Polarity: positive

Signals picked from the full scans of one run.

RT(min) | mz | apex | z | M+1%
0.81 | 347.038 | 8.1e3 | - | -
0.81 | 412.981 | 7.1e3 | - | -
0.81 | 380.995 | 6.7e3 | - | -
0.81 | 388.066 | 6.6e3 | - | -
0.81 | 118.122 | 5.7e3 | - | -
0.81 | 196.987 | 5.6e3 | - | -
0.81 | 254.997 | 3.1e3 | - | -
0.81 | 430.990 | 2.8e3 | - | -
0.81 | 222.513 | 2.7e3 | - | -
0.82 | 313.051 | 1.7e4 | 1 | 20
0.82 | 210.018 | 6.2e3 | - | -
0.82 | 192.006 | 5.4e3 | - | -
0.82 | 262.063 | 4.4e3 | 1 | 26
0.82 | 397.004 | 3.9e3 | 1 | 26
0.82 | 345.001 | 2.7e3 | - | -
0.82 | 171.534 | 1.9e4 | 1 | 3
0.82 | 181.025 | 8.6e3 | - | -
0.82 | 180.539 | 5.0e3 | - | -
0.82 | 172.998 | 3.2e3 | - | -
0.82 | 245.080 | 2.8e3 | - | -
0.82 | 590.091 | 2.7e3 | 1 | 30
0.83 | 203.007 | 1.2e4 | - | -
0.83 | 152.055 | 9.6e3 | - | -
0.83 | 241.153 | 4.3e3 | - | -
0.83 | 262.060 | 4.1e3 | 1 | 28
0.83 | 162.529 | 1.0e4 | 2 | 14
0.83 | 264.048 | 1.0e4 | - | -
0.83 | 405.057 | 8.7e3 | - | -
0.83 | 573.099 | 5.9e3 | 1 | 23
0.83 | 301.075 | 3.1e3 | 1 | 29
0.83 | 264.554 | 2.6e3 | - | -
0.84 | 251.084 | 8.3e3 | - | -
0.84 | 386.082 | 3.0e3 | 2 | 26
0.84 | 297.106 | 2.5e3 | - | -
0.84 | 213.122 | 1.1e4 | - | -
0.84 | 385.073 | 4.4e3 | - | -
0.84 | 485.000 | 2.8e3 | - | -
0.84 | 510.104 | 2.5e3 | 1 | 52
0.85 | 464.095 | 1.0e4 | 1 | 19
0.85 | 527.092 | 3.0e3 | - | -
0.85 | 365.102 | 2.9e3 | - | -
0.85 | 156.980 | 1.1e4 | - | -
0.85 | 275.005 | 5.0e3 | - | -
0.85 | 200.039 | 4.3e3 | - | -
0.85 | 604.093 | 3.0e3 | 1 | 29
0.85 | 562.065 | 2.6e3 | 1 | 48
0.86 | 338.053 | 1.2e4 | 1 | 19
0.86 | 198.006 | 8.7e3 | - | -
0.86 | 118.064 | 6.3e3 | - | -
0.86 | 286.937 | 2.9e3 | - | -
0.86 | 280.092 | 2.8e3 | - | -
0.86 | 91.054 | 2.1e4 | 1 | 7
0.86 | 283.024 | 8.7e3 | - | -
0.86 | 121.064 | 5.9e3 | - | -
0.86 | 241.156 | 4.6e3 | - | -
0.87 | 95.049 | 2.2e4 | 1 | 6
0.87 | 204.061 | 1.2e4 | 1 | 11
0.87 | 134.116 | 6.5e3 | - | -
0.87 | 317.997 | 7.0e3 | - | -
0.87 | 250.057 | 3.6e3 | - | -
0.87 | 169.042 | 2.7e3 | - | -
0.88 | 349.985 | 3.9e3 | - | -
0.89 | 257.979 | 4.7e3 | - | -
0.90 | 189.007 | 1.4e4 | - | -
0.90 | 202.039 | 3.4e3 | - | -
0.91 | 173.029 | 4.8e3 | 1 | 22
0.91 | 194.156 | 4.2e3 | - | -
0.91 | 378.034 | 2.6e3 | - | -
0.92 | 322.076 | 1.2e4 | - | -
0.92 | 344.057 | 1.0e4 | - | -
0.92 | 272.960 | 5.1e3 | - | -
0.92 | 233.043 | 3.7e3 | - | -
0.92 | 189.520 | 3.4e3 | - | -
0.92 | 200.075 | 2.7e3 | - | -
0.92 | 132.101 | 2.0e4 | 1 | 8
0.92 | 86.096 | 1.7e4 | 1 | 6
0.92 | 360.024 | 8.4e3 | - | -
0.92 | 304.065 | 4.9e3 | - | -
0.92 | 180.515 | 3.4e3 | - | -
0.92 | 199.188 | 3.1e3 | - | -
0.92 | 359.041 | 2.7e3 | - | -
0.92 | 347.150 | 2.6e3 | 1 | 25
0.93 | 419.060 | 4.1e3 | 1 | 19
0.93 | 234.065 | 2.8e3 | - | -
0.93 | 279.092 | 7.2e3 | - | -
0.93 | 300.005 | 4.2e3 | - | -
0.95 | 236.992 | 2.6e3 | - | -
0.96 | 204.045 | 2.7e3 | - | -
0.96 | 118.122 | 5.9e3 | - | -
0.96 | 172.998 | 3.2e3 | - | -
0.96 | 231.907 | 2.7e3 | - | -
0.96 | 272.936 | 2.6e3 | - | -
0.97 | 233.112 | 1.6e4 | - | -
0.97 | 250.077 | 2.9e3 | - | -
0.97 | 239.966 | 2.8e3 | - | -
0.97 | 274.965 | 2.7e3 | - | -
0.97 | 272.933 | 2.5e3 | - | -
0.97 | 176.036 | 1.1e4 | - | -
0.97 | 215.092 | 6.8e3 | - | -
0.99 | 170.064 | 2.7e3 | - | -
